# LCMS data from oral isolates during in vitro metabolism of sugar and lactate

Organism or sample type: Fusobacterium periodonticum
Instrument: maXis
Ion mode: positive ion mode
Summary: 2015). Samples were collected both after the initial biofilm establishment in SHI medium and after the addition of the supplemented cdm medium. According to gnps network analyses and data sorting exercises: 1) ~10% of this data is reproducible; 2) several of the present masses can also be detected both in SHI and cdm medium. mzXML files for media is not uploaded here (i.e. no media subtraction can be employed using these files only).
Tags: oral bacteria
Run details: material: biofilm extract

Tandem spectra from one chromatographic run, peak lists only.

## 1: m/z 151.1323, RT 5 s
# >50%
135.104
# 10-50%
134.097; 136.108; 151.131
# <10%
92.066; 102.959; 105.070; 106.074; 107.070; 108.079; 110.971; 115.053; 120.081; 132.000; 133.009; 134.941; 137.125; 138.939

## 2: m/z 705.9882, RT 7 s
# >50%
644.007
# 10-50%
645.004
# <10%
365.119; 393.972; 394.901; 409.464; 502.959; 527.107; 532.719; 549.085; 562.008; 602.012; 622.028; 637.963; 643.488; 644.115; 646.987; 685.020

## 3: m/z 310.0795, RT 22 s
# >50%
174.037
# 10-50%
98.971; 100.989; 123.056; 129.067; 152.055; 159.025; 160.024; 177.005; 202.897; 220.998; 228.083; 231.911; 237.024; 239.010; 246.230; 267.035; 276.122

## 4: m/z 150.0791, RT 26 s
# >50%
135.103; 150.076
# 10-50%
119.034; 120.082; 134.095; 136.107
# <10%
103.058; 106.071; 108.044; 108.074; 110.034; 118.068; 120.039; 121.084; 123.066; 132.004; 133.052; 136.052

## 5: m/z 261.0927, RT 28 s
# >50%
197.092
# 10-50%
98.098; 141.064; 198.094
# <10%
142.065; 169.058; 174.991; 190.953; 199.099; 214.091; 225.043; 233.146; 236.941; 237.116; 243.080; 243.229; 245.042; 259.094

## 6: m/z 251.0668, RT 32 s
# >50%
136.061
# 10-50%
137.065; 232.087
# <10%
98.065; 110.071; 118.057; 149.065; 150.945; 178.132; 179.131; 180.120; 189.020; 192.944; 204.088; 223.026; 223.166; 236.075; 247.024

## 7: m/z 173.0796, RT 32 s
# >50%
173.077
# 10-50%
98.060; 115.964; 130.964; 132.004; 138.965; 139.042; 140.039; 143.120; 143.995; 150.013; 155.009; 155.081; 157.053; 157.105; 168.999; 171.069
# <10%
143.070

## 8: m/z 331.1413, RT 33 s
# >50%
177.062
# 10-50%
131.001; 177.006; 178.009; 195.071; 225.048; 257.041; 301.068; 329.194
# <10%
128.984; 154.947; 178.067; 193.025; 216.928; 240.042; 257.077; 285.046; 305.024

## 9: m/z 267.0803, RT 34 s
# >50%
267.076
# 10-50%
152.056; 203.078
# <10%
119.036; 128.988; 136.060; 137.044; 155.079; 169.102; 183.150; 204.084; 206.053; 221.091; 236.070; 242.070; 243.062; 247.140; 265.170

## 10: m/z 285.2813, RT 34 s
# >50%
152.057
# 10-50%
110.035; 135.027; 145.124; 149.127; 154.979; 158.057; 171.007; 171.132; 180.013; 197.091; 211.039; 219.070; 239.035; 255.087; 257.048; 263.061; 285.279

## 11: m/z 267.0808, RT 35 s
# >50%
152.055; 203.080
# 10-50%
110.033; 132.018; 136.060; 137.042; 139.000; 153.048; 153.065; 167.087; 176.054; 176.112; 204.087; 208.037; 225.016; 227.018; 253.066; 253.950

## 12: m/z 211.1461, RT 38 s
# >50%
211.142
# 10-50%
98.061; 122.082
# <10%
116.965; 125.986; 138.126; 143.997; 149.952; 153.075; 155.150; 179.047; 184.162; 186.965; 187.965; 192.103; 194.118; 209.080; 209.128

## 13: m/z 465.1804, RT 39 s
# >50%
267.076
# 10-50%
203.077; 268.073
# <10%
160.894; 166.950; 176.051; 221.102; 251.116; 263.033; 269.076; 300.957; 309.031; 329.178; 403.010; 405.129; 413.124; 413.432; 417.171

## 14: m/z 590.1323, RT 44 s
# >50%
283.039; 301.052; 527.128
# 10-50%
284.046; 319.062; 364.048; 525.130; 528.136; 590.127
# <10%
181.098; 255.062; 285.036; 302.053; 303.050; 321.066; 337.035; 421.137; 529.128

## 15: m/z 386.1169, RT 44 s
# >50%
264.068
# 10-50%
181.096; 218.080; 237.056; 241.073; 245.092; 255.064; 263.069; 265.067; 273.073; 283.044; 301.052; 303.051; 319.064; 320.064; 345.020
# <10%
302.055; 317.027

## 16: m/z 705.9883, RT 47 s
# >50%
644.010
# 10-50%
268.089; 324.024; 406.040; 408.485; 439.034; 456.005; 471.471; 483.040; 520.003; 540.018; 576.002; 602.016; 606.006; 641.012; 644.372; 685.958; 705.984

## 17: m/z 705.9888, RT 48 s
# >50%
644.011
# 10-50%
518.004; 645.024
# <10%
225.049; 269.084; 278.910; 324.953; 347.179; 400.966; 430.945; 443.918; 455.223; 464.955; 554.259; 617.969; 622.027; 644.317; 683.995

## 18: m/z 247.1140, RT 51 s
# >50%
183.112
# 10-50%
104.018; 155.115; 181.097; 184.115; 187.929; 205.158; 216.141; 247.113
# <10%
99.092; 119.062; 138.090; 164.088; 167.105; 182.110; 199.094; 204.917; 235.076

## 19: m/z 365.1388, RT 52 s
# >50%
365.135
# 10-50%
103.054; 109.098; 114.972; 155.002; 167.077; 195.048; 207.030; 211.140; 223.071; 229.104; 240.965; 254.013; 268.070; 289.218; 313.187; 319.277; 355.956

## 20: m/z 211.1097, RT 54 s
# >50%
111.092; 115.055; 125.985; 139.135; 141.104; 151.090; 169.094; 170.020; 175.067; 176.971; 183.145; 205.899
# 10-50%
112.099; 113.108; 153.063; 155.039; 166.997; 175.972

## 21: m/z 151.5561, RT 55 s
# >50%
135.103
# 10-50%
105.072; 120.081; 132.006; 134.096; 136.038; 136.108
# <10%
49.004; 93.057; 97.990; 108.040; 108.079; 110.979; 120.042; 121.091; 127.031; 136.941; 150.015

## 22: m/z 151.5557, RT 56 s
# >50%
135.103
# 10-50%
105.069; 120.080; 134.096; 136.040; 136.106
# <10%
103.051; 106.072; 107.071; 108.082; 110.064; 118.982; 132.006; 133.056; 139.068; 143.046; 144.052; 150.013

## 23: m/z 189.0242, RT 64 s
# >50%
170.062
# 10-50%
97.988; 109.102; 117.962; 118.947; 125.983; 131.059; 135.946; 139.045; 149.022; 149.122; 151.121; 152.049; 155.111; 160.922; 163.937; 165.007; 186.968

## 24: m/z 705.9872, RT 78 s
# >50%
644.008; 705.979
# 10-50%
540.004; 602.012; 622.025; 645.017
# <10%
288.024; 352.005; 374.958; 407.907; 415.969; 424.865; 476.028; 498.004; 550.863; 573.851; 646.016; 686.964

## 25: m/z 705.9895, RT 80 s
# >50%
644.008
# 10-50%
171.064; 301.935; 437.014; 502.076; 518.018; 645.016; 705.998
# <10%
331.051; 335.021; 451.266; 540.001; 540.779; 582.019; 602.023; 622.029; 645.098; 645.999

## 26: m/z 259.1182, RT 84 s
# >50%
105.065; 114.090; 122.076; 124.007; 126.968; 136.072; 145.120; 156.895; 173.161; 192.019; 198.067; 215.077; 216.211; 217.092; 232.875; 236.112; 248.079; 257.250

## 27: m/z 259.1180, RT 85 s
# >50%
259.116
# 10-50%
105.068; 108.054; 132.041; 134.961; 160.024; 160.092; 169.076; 170.048; 174.042; 181.080; 192.977; 194.079; 213.992; 219.059; 219.097; 242.097; 257.249

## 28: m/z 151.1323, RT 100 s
# >50%
134.097; 135.103
# 10-50%
94.064; 105.070; 107.070; 120.081; 132.002; 151.130
# <10%
91.053; 104.009; 106.069; 110.006; 122.091; 132.082; 135.049; 135.130; 136.110; 149.129

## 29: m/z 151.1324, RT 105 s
# >50%
135.103
# 10-50%
105.070; 110.008; 120.078; 121.027; 123.096; 132.003; 132.043; 134.095; 135.131; 138.101; 151.130
# <10%
77.048; 121.082; 128.022; 136.110; 147.005; 149.008

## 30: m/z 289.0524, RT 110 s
# >50%
261.053; 279.065
# 10-50%
103.056; 113.057; 128.980; 130.977; 150.982; 155.041; 178.999; 188.989; 204.024; 206.048; 211.957; 225.037; 243.041; 259.155; 262.056; 289.048

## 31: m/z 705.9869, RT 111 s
# >50%
644.008
# 10-50%
286.971; 304.996; 367.126; 460.939; 478.014; 524.533; 549.631; 645.007; 647.012; 663.436; 705.978
# <10%
133.038; 284.106; 343.868; 349.977; 475.984; 602.023

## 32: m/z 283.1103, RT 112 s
# >50%
149.054; 153.063; 159.139; 189.033; 193.038; 193.999; 201.855; 206.138; 223.017; 225.035; 229.039; 235.207; 244.911; 244.995; 245.222; 247.168; 253.161; 254.080

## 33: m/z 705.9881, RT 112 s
# >50%
644.009
# 10-50%
227.930; 291.945; 299.926; 331.044; 446.417; 453.039; 460.858; 526.089; 554.513; 556.309; 582.018; 586.086; 602.020; 622.018; 645.017; 646.013; 705.978

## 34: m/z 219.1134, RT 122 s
# >50%
219.110
# 10-50%
120.087; 128.981; 141.056; 172.110; 174.079; 179.103; 217.109
# <10%
106.035; 107.070; 125.076; 136.064; 140.983; 168.074; 179.007; 184.016; 184.059

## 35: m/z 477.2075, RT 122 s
# >50%
283.105
# 10-50%
271.096; 281.077; 284.106; 299.090; 317.102; 318.102
# <10%
179.113; 235.073; 253.086; 255.099; 280.097; 282.085; 286.001; 289.106; 300.097; 301.120; 303.129

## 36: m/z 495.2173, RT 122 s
# >50%
299.090; 317.101; 477.199; 495.212
# 10-50%
253.087; 254.061; 269.053; 271.079; 281.079; 297.050; 298.069; 300.096; 301.097; 315.063; 465.179; 467.184; 478.208; 479.214

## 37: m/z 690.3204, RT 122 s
# >50%
298.066; 334.092; 494.187; 512.201
# 10-50%
197.054; 227.015; 254.061; 281.055; 289.104; 297.058; 313.208; 315.062; 316.081; 465.175; 493.173; 495.184; 497.163; 513.204

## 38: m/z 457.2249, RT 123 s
# >50%
261.123
# 10-50%
136.075; 197.127; 198.130; 262.126
# <10%
107.048; 137.078; 147.045; 154.072; 155.080; 162.028; 169.132; 233.128; 263.129; 437.212; 455.220

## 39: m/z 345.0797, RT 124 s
# >50%
197.127; 257.103; 299.070; 317.078; 335.092
# 10-50%
124.003; 154.121; 163.075; 184.027; 193.019; 211.035; 215.062; 224.038; 241.031; 248.096; 266.118; 304.055; 305.041

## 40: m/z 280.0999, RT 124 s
# >50%
107.054; 136.072; 138.049; 149.023; 155.084; 169.128; 198.067; 207.030; 219.108; 234.108; 235.115; 249.071; 249.127; 250.001; 261.124; 269.071; 271.100; 278.130

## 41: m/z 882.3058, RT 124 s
# >50%
361.048; 380.083; 622.179
# 10-50%
268.999; 299.072; 317.078; 333.047; 335.089; 362.069; 363.067; 381.078; 509.332; 575.165; 576.163; 623.188; 624.182; 686.141; 687.433

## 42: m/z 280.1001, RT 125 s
# >50%
280.096
# 10-50%
136.076; 137.074; 162.033; 211.029; 219.109; 243.117; 249.116; 261.119
# <10%
98.061; 105.094; 113.991; 148.079; 193.016; 203.067; 212.070; 236.084; 255.104

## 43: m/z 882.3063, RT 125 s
# >50%
361.044; 622.183
# 10-50%
299.072; 317.082; 320.049; 333.052; 335.051; 360.053; 362.065; 363.049; 363.059; 380.074; 427.115; 575.159; 576.162; 621.169; 623.182; 624.180

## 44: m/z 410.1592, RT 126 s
# >50%
280.096
# 10-50%
317.080; 335.091
# <10%
107.051; 136.074; 153.066; 155.080; 197.127; 216.062; 233.129; 261.122; 262.125; 266.089; 281.104; 282.100; 299.067; 318.084; 341.237

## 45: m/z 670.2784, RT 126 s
# >50%
280.095
# 10-50%
281.096; 410.154; 410.657
# <10%
171.002; 235.067; 236.087; 262.126; 283.109; 317.086; 411.157; 411.653; 413.066; 413.267; 421.038; 540.204; 540.709; 622.017

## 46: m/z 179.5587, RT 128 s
# >50%
168.048; 177.054
# 10-50%
107.046; 108.059; 109.075; 109.991; 121.992; 123.021; 133.070; 135.019; 136.050; 137.053; 139.052; 146.053; 150.036; 152.999; 159.046; 175.020

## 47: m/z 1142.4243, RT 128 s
# >50%
380.075; 622.183
# 10-50%
283.099; 335.093; 362.063; 362.303; 381.074; 382.080; 427.132; 560.041; 560.174; 616.057; 623.179; 671.648
# <10%
299.060; 335.047; 544.210; 846.091

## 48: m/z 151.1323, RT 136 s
# >50%
135.104
# 10-50%
105.071; 118.066; 120.077; 134.063; 134.097; 136.104; 151.131
# <10%
91.053; 107.082; 108.079; 110.008; 117.067; 122.096; 128.020; 137.108; 148.115; 149.117

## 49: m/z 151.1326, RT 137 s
# >50%
135.103
# 10-50%
103.049; 105.068; 107.008; 117.071; 120.079; 132.005; 134.095; 136.106; 149.102; 151.131
# <10%
91.060; 95.074; 106.073; 108.079; 110.008; 121.027; 129.037

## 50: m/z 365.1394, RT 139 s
# >50%
365.134
# 10-50%
105.069; 207.002; 211.140; 240.230; 251.091; 265.872; 277.033; 278.024; 280.922; 297.103; 303.081; 319.039; 326.116; 331.776; 341.132; 341.227; 363.235

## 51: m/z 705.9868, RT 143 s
# >50%
644.008
# 10-50%
602.024; 645.014; 705.977
# <10%
177.003; 272.941; 339.843; 387.908; 407.943; 409.903; 421.095; 437.002; 454.510; 513.954; 542.868; 561.996; 622.025; 645.997

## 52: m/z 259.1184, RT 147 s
# >50%
259.115
# 10-50%
103.076; 128.994; 194.990; 201.036; 219.209; 257.245
# <10%
105.078; 109.100; 159.027; 159.132; 181.080; 183.091; 222.003; 235.043; 237.142; 241.002; 241.163

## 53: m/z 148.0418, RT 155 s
# >50%
135.104
# 10-50%
103.928; 105.078; 106.065; 120.082; 132.008; 134.096; 143.075
# <10%
106.006; 107.080; 120.044; 121.091; 124.014; 130.996; 133.960; 139.003; 146.143

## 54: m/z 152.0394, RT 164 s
# >50%
135.103; 150.127
# 10-50%
110.009; 120.079; 134.095; 136.108
# <10%
93.069; 105.072; 105.965; 108.050; 116.976; 117.058; 120.105; 128.054; 135.950; 147.032; 150.013; 150.054

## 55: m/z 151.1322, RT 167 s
# >50%
134.095; 135.104
# 10-50%
106.069; 132.003; 151.130
# <10%
97.988; 103.051; 104.007; 106.027; 107.049; 111.968; 112.002; 115.058; 120.080; 128.015; 128.900; 136.107; 149.103

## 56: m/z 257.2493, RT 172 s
# >50%
130.064
# 10-50%
106.070; 136.061; 174.994; 183.091; 189.006; 214.060; 255.176; 257.246
# <10%
145.121; 146.993; 168.081; 172.050; 189.031; 196.087; 197.130; 235.880; 236.935

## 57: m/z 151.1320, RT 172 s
# >50%
134.097; 135.103
# 10-50%
105.068; 128.985; 132.004; 136.106; 151.130
# <10%
92.900; 104.048; 106.076; 119.080; 121.088; 122.095; 130.011; 133.003; 137.062; 137.111; 148.113

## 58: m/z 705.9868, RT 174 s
# >50%
644.008
# 10-50%
449.982; 484.051; 524.128; 582.015; 594.451; 598.997; 602.016; 645.010; 646.012; 705.977
# <10%
168.001; 207.028; 283.104; 355.207; 356.880; 378.965; 597.960

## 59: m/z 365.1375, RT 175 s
# >50%
365.135
# 10-50%
146.097; 153.019; 157.045; 183.967; 190.044; 231.987; 232.930; 233.870; 240.990; 241.039; 275.072; 278.101; 283.101; 295.082; 303.043; 327.073; 361.274

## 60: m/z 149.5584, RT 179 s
# >50%
135.104
# 10-50%
131.999; 134.098; 136.109
# <10%
93.067; 104.007; 104.060; 105.071; 107.078; 110.012; 116.027; 120.079; 121.086; 124.014; 126.970; 130.064; 130.971; 138.045
